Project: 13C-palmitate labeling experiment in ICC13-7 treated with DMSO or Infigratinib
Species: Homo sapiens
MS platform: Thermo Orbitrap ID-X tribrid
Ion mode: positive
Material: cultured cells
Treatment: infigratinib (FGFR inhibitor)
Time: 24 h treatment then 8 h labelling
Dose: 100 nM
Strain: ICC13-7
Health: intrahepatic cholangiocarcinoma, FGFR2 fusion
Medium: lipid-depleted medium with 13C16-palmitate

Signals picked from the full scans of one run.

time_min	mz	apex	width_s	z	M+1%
8.37	403.180	1.0e6	38	-	-
8.37	422.212	4.0e4	14	-	-
8.37	404.177	3.1e4	28	-	-
8.37	405.184	1.5e4	14	-	-
8.45	425.162	1.0e5	33	-	-
8.45	429.232	3.6e4	75	-	-
8.45	418.191	2.3e4	37	-	-
8.45	431.094	7.6e3	23	-	-
8.45	331.147	1.8e3	33	-	-
8.45	202.078	6.5e2	23	-	-
8.53	407.151	2.8e4	42	-	-
8.61	433.234	5.5e4	23	1	24
8.61	438.176	5.4e4	19	-	-
8.61	429.221	4.2e4	23	1	34
8.61	402.089	3.4e4	19	-	-
8.61	400.093	2.7e4	23	1	22
8.61	422.151	2.4e4	23	1	20
8.61	408.249	2.2e4	19	-	-
8.61	437.170	1.7e4	23	-	-
8.61	206.130	2.0e3	23	-	-
8.68	409.246	6.0e6	23	1	20
8.68	411.252	3.6e6	23	1	13
8.68	407.239	2.6e6	23	1	12
8.68	431.227	1.0e5	23	1	38
8.68	410.255	3.5e4	23	-	-
8.68	410.242	3.2e4	19	-	-
8.68	434.166	3.2e4	23	-	-
8.68	417.218	2.5e4	23	1	34
8.68	415.211	1.9e4	23	-	-
8.68	425.200	1.6e4	19	-	-
8.68	428.095	9.6e3	23	-	-
8.84	413.124	6.5e4	23	1	21
8.84	400.191	4.4e4	32	-	-
8.84	416.175	3.5e4	60	-	-
8.84	415.130	3.4e4	28	-	-
8.84	411.125	3.1e4	32	-	-
8.84	409.252	2.4e4	28	-	-
8.84	301.137	4.6e3	23	1	10
8.84	303.071	1.2e3	32	1	12
8.92	421.201	1.0e5	18	-	-
8.92	289.137	2.5e4	18	-	-
8.92	401.153	9.0e3	18	-	-
8.92	430.235	7.7e3	69	-	-
8.92	395.154	1.9e3	14	1	23
8.92	374.172	7.9e2	46	-	-
8.92	290.134	7.0e2	14	-	-
8.99	434.150	4.3e4	18	1	17
8.99	416.231	1.3e4	28	-	-
8.99	408.133	8.0e3	28	-	-
8.99	414.321	7.1e3	56	-	-
9.07	413.164	1.9e5	18	1	19
9.07	413.200	1.7e5	23	1	14
9.07	435.146	1.7e5	46	1	4
9.07	430.191	1.7e5	41	-	-
9.07	405.101	1.6e5	32	1	17
9.07	418.210	1.6e5	23	1	19
9.07	404.105	9.8e4	28	1	17
9.07	410.153	7.0e4	23	-	-
9.07	432.226	5.6e4	41	1	14
9.07	412.168	5.1e4	41	1	35
9.07	429.195	4.3e4	41	-	-
9.07	405.198	3.2e4	46	-	-
9.07	429.122	2.6e4	51	-	-
9.07	400.200	2.4e4	18	-	-
9.07	432.152	2.3e4	41	-	-
9.07	369.158	1.8e4	89	1	14
9.07	411.131	1.4e4	32	-	-
9.07	425.228	1.3e4	18	-	-
9.07	403.108	1.3e4	28	-	-
9.07	401.121	1.2e4	46	-	-
9.07	437.110	7.7e3	37	-	-
9.07	409.135	6.0e3	37	-	-
9.07	377.143	2.6e3	51	-	-
9.07	397.115	1.1e3	37	1	10
9.07	394.158	1.0e3	18	1	23
9.07	379.105	9.0e2	37	1	10
9.07	361.094	8.9e2	51	1	22
9.07	393.120	8.7e2	46	1	19
9.07	376.147	7.4e2	46	-	-
9.07	391.159	6.8e2	18	-	-
9.15	422.205	7.0e5	41	1	5
9.15	405.134	1.9e5	46	1	11
9.15	413.184	9.4e4	51	1	17
9.15	425.184	7.7e4	41	1	18
9.15	425.139	5.6e4	46	1	21
9.15	416.373	2.9e4	41	1	25
9.15	433.192	2.7e4	18	-	-
9.15	407.173	2.3e4	46	-	-
9.15	431.384	2.0e4	28	-	-
9.15	428.175	1.7e4	28	-	-
9.15	423.112	1.6e4	41	-	-
9.15	425.301	1.2e4	23	-	-
9.15	415.136	9.7e3	42	-	-
9.15	412.150	9.3e3	18	-	-
9.15	434.187	7.3e3	46	-	-
9.15	402.186	7.2e3	32	-	-
9.15	419.316	6.7e3	51	-	-
9.22	433.201	8.0e6	23	1	12
9.22	434.199	2.9e5	23	1	23
9.22	428.160	9.7e4	46	-	-
9.22	439.071	2.8e4	28	-	-
9.22	422.111	2.4e4	18	-	-
9.22	406.210	2.0e4	23	-	-
9.22	428.192	1.8e4	14	-	-
9.22	421.147	1.8e4	46	-	-
9.22	406.134	1.7e4	32	-	-
9.22	437.224	1.3e4	23	-	-
9.22	409.189	1.2e4	28	-	-
9.22	404.201	1.2e4	42	-	-
9.22	402.179	8.7e3	37	-	-
9.22	420.227	7.8e3	51	-	-
9.22	373.169	7.0e3	41	-	-
9.22	361.169	6.9e3	23	1	11
9.22	401.139	5.2e3	51	-	-
9.22	217.104	9.4e2	18	-	-
9.30	427.161	2.8e6	41	1	13
9.30	408.149	6.1e5	28	-	-
9.30	409.150	4.9e5	41	1	18
9.30	404.195	1.8e5	46	-	-
9.30	425.164	8.2e4	23	1	29
9.30	419.150	4.1e4	46	-	-
9.30	415.216	4.0e4	37	1	30
9.30	434.150	3.9e4	28	-	-
9.30	421.169	2.5e4	23	1	31
9.30	436.167	2.0e4	23	-	-
9.30	439.179	2.0e4	37	-	-
9.30	413.139	1.9e4	46	-	-
9.30	411.111	1.7e4	28	-	-
9.30	425.145	1.7e4	28	-	-
9.30	417.134	1.7e4	32	-	-
9.30	414.142	1.4e4	37	-	-
9.30	414.163	1.1e4	32	-	-
9.30	438.075	8.8e3	28	-	-
9.30	433.181	8.4e3	23	-	-
9.30	424.178	8.4e3	32	-	-
9.30	406.190	7.2e3	23	-	-
9.30	436.269	6.3e3	23	-	-
9.30	431.150	4.8e3	32	-	-
9.37	426.160	3.7e5	23	-	-
9.37	407.153	1.4e5	28	1	28
9.37	402.196	7.5e4	41	-	-
9.37	422.165	7.1e4	28	1	18
9.37	436.221	6.5e4	51	1	19
9.37	435.217	3.3e4	28	-	-
9.37	436.150	2.4e4	41	-	-
9.37	410.147	1.9e4	37	-	-
9.37	420.190	1.9e4	41	-	-
9.37	406.064	1.6e4	23	-	-
9.37	405.108	1.2e4	18	-	-
9.37	432.388	6.0e3	28	-	-
9.37	405.157	5.0e3	33	-	-
9.37	427.200	3.8e3	32	-	-
9.45	417.169	3.9e4	18	-	-
9.45	421.194	3.3e4	23	-	-
9.45	430.200	3.1e4	23	-	-
9.45	401.184	2.7e4	51	-	-
9.45	410.068	2.7e4	19	-	-
9.45	428.203	2.5e4	18	-	-
9.45	414.168	2.1e4	37	-	-
9.45	412.063	1.8e4	14	-	-
9.45	400.244	1.5e4	37	-	-
9.45	430.168	1.3e4	41	1	35
9.45	406.095	1.1e4	14	-	-
9.45	438.235	9.6e3	37	-	-
9.45	412.113	9.1e3	32	-	-
9.45	439.200	8.9e3	41	-	-
9.45	406.191	7.0e3	33	-	-
9.45	420.166	5.6e3	24	-	-
9.45	402.202	3.7e3	46	-	-
9.53	427.137	2.3e4	42	-	-
9.53	434.225	2.3e4	28	-	-
9.53	436.185	2.1e4	24	-	-
9.53	423.099	2.0e4	19	-	-
9.53	424.186	1.9e4	23	1	23
9.53	438.193	1.6e4	14	-	-
9.53	414.187	1.4e4	19	-	-
9.53	421.185	1.0e4	28	-	-
9.53	422.161	8.3e3	47	-	-
9.53	414.213	6.4e3	24	-	-
9.60	429.172	4.6e4	38	-	-
9.60	438.263	2.4e4	19	-	-
9.60	428.206	2.2e4	43	-	-
9.60	416.236	2.0e4	19	-	-
9.60	415.156	1.8e4	38	-	-
9.60	429.201	1.4e4	19	-	-
9.60	402.136	1.1e4	43	1	38
9.60	406.167	8.0e3	15	-	-
9.60	371.154	6.2e2	89	-	-
9.69	409.212	7.3e4	43	1	15
9.69	432.183	6.4e4	43	-	-
9.69	351.147	1.1e4	89	1	16
9.69	434.179	5.3e3	38	-	-
9.69	433.167	4.7e3	34	-	-
9.69	387.168	4.3e3	103	1	15
9.69	387.124	4.2e3	112	1	13
9.69	365.163	3.6e3	56	1	16
9.69	383.173	2.2e3	70	1	17
9.69	395.173	1.6e3	29	-	-
9.69	370.157	9.2e2	89	1	38
9.69	383.129	7.7e2	29	1	13
9.77	417.246	6.1e4	20	1	16
9.77	409.223	1.5e4	29	1	14
9.77	411.264	4.0e3	29	-	-
9.85	428.242	2.6e4	24	-	-
9.85	402.227	1.5e4	19	-	-
9.85	434.268	4.9e3	29	-	-
9.85	427.222	1.7e3	19	-	-
9.93	413.142	7.1e3	19	-	-
9.93	400.218	2.9e3	19	-	-
9.93	411.191	1.9e3	19	-	-
10.01	427.186	1.5e5	19	1	16
10.01	429.192	9.0e4	19	1	15
10.01	418.185	2.6e4	28	1	12
10.01	239.106	2.1e4	29	1	7
10.01	400.211	4.4e3	19	-	-
10.01	419.188	4.2e3	37	-	-
10.09	412.105	2.9e4	18	-	-
10.09	425.206	1.3e4	56	-	-
10.09	429.246	1.2e4	47	-	-
10.09	429.201	8.5e3	14	-	-
10.09	424.248	7.2e3	14	-	-
10.09	403.217	6.1e3	37	-	-
10.09	433.284	3.7e3	109	-	-
10.09	369.113	2.2e3	107	1	15
10.09	389.121	1.3e3	112	1	11
10.16	404.195	1.3e5	41	1	18
10.16	405.134	9.7e4	41	1	16
10.16	413.165	8.3e4	37	1	13
10.16	430.191	6.4e4	37	1	22
10.16	411.129	5.6e4	14	-	-
10.16	419.150	2.7e4	46	1	17
10.16	430.175	2.7e4	18	-	-
10.16	432.226	2.5e4	37	1	18
10.16	415.215	2.5e4	18	1	18
10.16	402.196	2.5e4	28	-	-
10.16	404.175	2.3e4	41	-	-
10.16	412.168	2.2e4	37	1	35
10.16	432.147	2.1e4	18	-	-
10.16	405.101	2.0e4	37	-	-
10.16	431.178	1.6e4	18	-	-
10.16	427.136	1.6e4	18	-	-
10.16	427.180	1.3e4	56	1	23
10.16	406.174	1.2e4	23	-	-
10.16	400.175	1.1e4	23	-	-
10.16	422.198	1.0e4	14	-	-
10.16	424.191	7.2e3	41	2	37
10.16	435.217	6.4e3	28	-	-
10.16	432.152	6.3e3	47	-	-
10.16	438.161	6.1e3	28	-	-
10.16	417.377	5.2e3	18	-	-
10.16	408.133	4.0e3	14	-	-
10.16	377.143	2.1e3	37	-	-
10.24	401.200	5.7e4	32	1	12
10.24	434.150	4.5e4	18	1	15
10.24	402.179	2.9e4	23	-	-
10.24	403.179	1.9e4	32	-	-
10.24	413.200	1.7e4	23	1	24
10.24	415.180	1.6e4	37	-	-
10.24	416.175	1.6e4	37	-	-
10.24	418.191	1.4e4	32	1	22
10.24	429.110	1.3e4	18	-	-
10.24	413.139	1.2e4	41	-	-
10.24	428.175	1.2e4	32	-	-
10.24	409.270	1.1e4	23	-	-
10.24	404.105	1.0e4	37	-	-
10.24	432.207	8.9e3	18	-	-
10.24	423.182	8.7e3	37	-	-
10.24	430.210	8.7e3	23	-	-
10.24	404.231	8.5e3	32	-	-
10.24	404.201	6.6e3	46	-	-
10.24	414.142	6.1e3	55	-	-
10.24	416.194	6.1e3	32	-	-
10.24	423.075	6.0e3	23	-	-
10.24	408.134	5.8e3	23	-	-
10.24	426.143	5.6e3	60	-	-
10.24	405.194	4.5e3	46	-	-
10.24	405.090	3.6e3	37	-	-
10.32	427.161	2.0e6	37	1	13
10.32	428.160	6.9e4	37	-	-
10.32	401.184	1.6e4	28	1	28
10.32	411.111	1.6e4	37	-	-
10.32	420.198	1.4e4	41	-	-
10.32	426.136	1.4e4	32	-	-
10.32	408.238	1.3e4	28	-	-
10.32	421.169	1.1e4	28	-	-
10.32	439.071	8.8e3	32	-	-
10.32	435.093	8.8e3	28	-	-
10.32	415.686	7.7e3	23	2	39
10.32	400.200	6.9e3	28	-	-
10.32	432.116	6.6e3	23	-	-
10.32	434.186	6.5e3	23	-	-
10.32	425.145	6.4e3	37	-	-
10.32	408.194	5.1e3	37	-	-
10.32	425.200	4.1e3	55	-	-
10.32	408.368	3.6e3	124	-	-
10.32	426.184	3.5e3	37	-	-
10.39	409.150	5.0e5	37	1	16
10.39	434.205	2.1e5	46	1	6
10.39	408.149	1.6e5	23	1	10
10.39	435.146	1.6e5	37	1	14
10.39	426.160	7.5e4	28	-	-
10.39	407.153	3.9e4	23	1	29
10.39	415.185	3.5e4	37	2	26
10.39	422.165	3.1e4	23	-	-
10.39	425.163	2.2e4	23	1	25
10.39	421.185	1.6e4	32	2	29
10.39	427.152	1.5e4	23	-	-
10.39	429.122	1.2e4	23	-	-
10.39	413.149	1.2e4	19	-	-
10.39	409.687	1.2e4	23	-	-
10.39	406.064	9.7e3	23	-	-
10.39	439.179	8.6e3	19	-	-
10.39	414.196	8.1e3	46	-	-
10.39	412.133	7.7e3	18	-	-
10.39	431.250	4.6e3	46	-	-
10.39	436.191	4.6e3	46	-	-
10.39	405.179	4.1e3	60	-	-
10.39	406.223	3.8e3	28	-	-
10.39	414.183	3.2e3	28	-	-
10.47	425.139	3.2e4	46	-	-
10.47	403.230	1.2e4	28	-	-
10.47	427.137	1.2e4	18	-	-
10.47	416.373	1.1e4	41	-	-
10.47	436.175	8.7e3	18	1	28
10.47	412.178	8.3e3	37	-	-
10.47	417.134	7.6e3	37	-	-
10.47	424.209	6.5e3	46	-	-
10.47	431.150	5.6e3	37	-	-
10.47	412.150	4.4e3	32	-	-
10.47	412.057	3.5e3	32	-	-
10.47	439.382	2.8e3	32	-	-
10.47	437.110	2.8e3	32	-	-
10.55	409.185	4.1e4	28	2	29
10.55	403.185	2.6e4	37	2	43
10.55	439.201	1.9e4	84	2	44
10.55	431.384	1.0e4	37	1	21
10.55	400.244	8.8e3	41	-	-
10.55	406.191	8.1e3	41	-	-
10.55	427.116	5.9e3	32	-	-
10.55	439.219	5.4e3	32	-	-
10.55	277.137	2.0e3	27	-	-
10.63	433.201	1.6e6	46	-	-
10.63	421.201	1.1e6	18	-	-
10.63	434.198	6.6e4	46	1	13
10.63	422.199	4.5e4	18	-	-
10.63	412.115	3.5e4	23	1	28
10.63	418.210	2.1e4	23	-	-
10.63	414.122	1.1e4	23	1	43
10.63	422.161	9.5e3	41	-	-
10.63	409.137	9.4e3	23	-	-
10.63	424.363	4.4e3	32	-	-
10.63	428.381	2.5e3	65	-	-
10.63	349.169	2.3e3	37	1	14
10.63	401.262	2.0e3	71	-	-
10.63	217.104	6.1e2	37	-	-
10.70	406.182	1.3e4	42	-	-
10.70	430.116	8.7e3	14	-	-
10.70	431.107	7.9e3	46	-	-
10.70	361.169	6.3e3	41	1	13
10.70	425.090	5.3e3	23	-	-
10.70	289.137	3.3e3	32	1	10
10.70	301.137	2.2e3	27	1	10
10.78	435.208	3.0e4	28	1	15
10.78	428.110	2.0e4	57	-	-
10.78	400.211	1.6e4	18	-	-
10.78	373.169	4.5e3	46	1	13
10.78	426.196	3.3e3	46	-	-
10.78	418.163	3.0e3	32	-	-
10.93	410.099	2.5e4	14	-	-
10.93	409.186	1.3e4	28	-	-
10.93	420.179	9.2e3	37	-	-
10.93	401.101	4.2e3	37	-	-
11.01	400.115	3.0e5	19	1	29
11.01	402.122	1.4e5	19	-	-
11.01	423.110	1.2e5	14	-	-
11.01	434.053	5.7e4	19	1	20
11.01	414.131	5.1e4	19	-	-
11.01	422.097	4.7e4	19	1	24
11.01	404.180	3.8e4	19	-	-
11.01	404.128	3.3e4	19	-	-
11.01	408.168	3.2e4	19	1	20
11.01	436.059	2.0e4	19	-	-
11.01	427.165	2.0e4	33	-	-
11.01	416.137	1.9e4	19	-	-
11.01	437.126	1.6e4	33	-	-
11.01	429.122	1.5e4	19	-	-
11.01	416.080	1.4e4	19	-	-
11.01	436.113	7.3e3	29	-	-
11.01	418.096	5.3e3	19	-	-
11.01	401.112	5.0e3	19	-	-
11.01	401.164	4.8e3	24	-	-
11.01	410.106	4.3e3	28	-	-
11.01	411.130	4.3e3	34	-	-
11.01	418.144	3.7e3	19	-	-
11.09	427.161	7.7e5	19	1	14
11.09	409.150	2.6e5	34	1	15
11.09	407.131	9.9e4	37	-	-
11.09	418.155	6.1e4	19	-	-
11.09	435.146	3.9e4	29	1	10
11.09	428.160	2.7e4	19	-	-
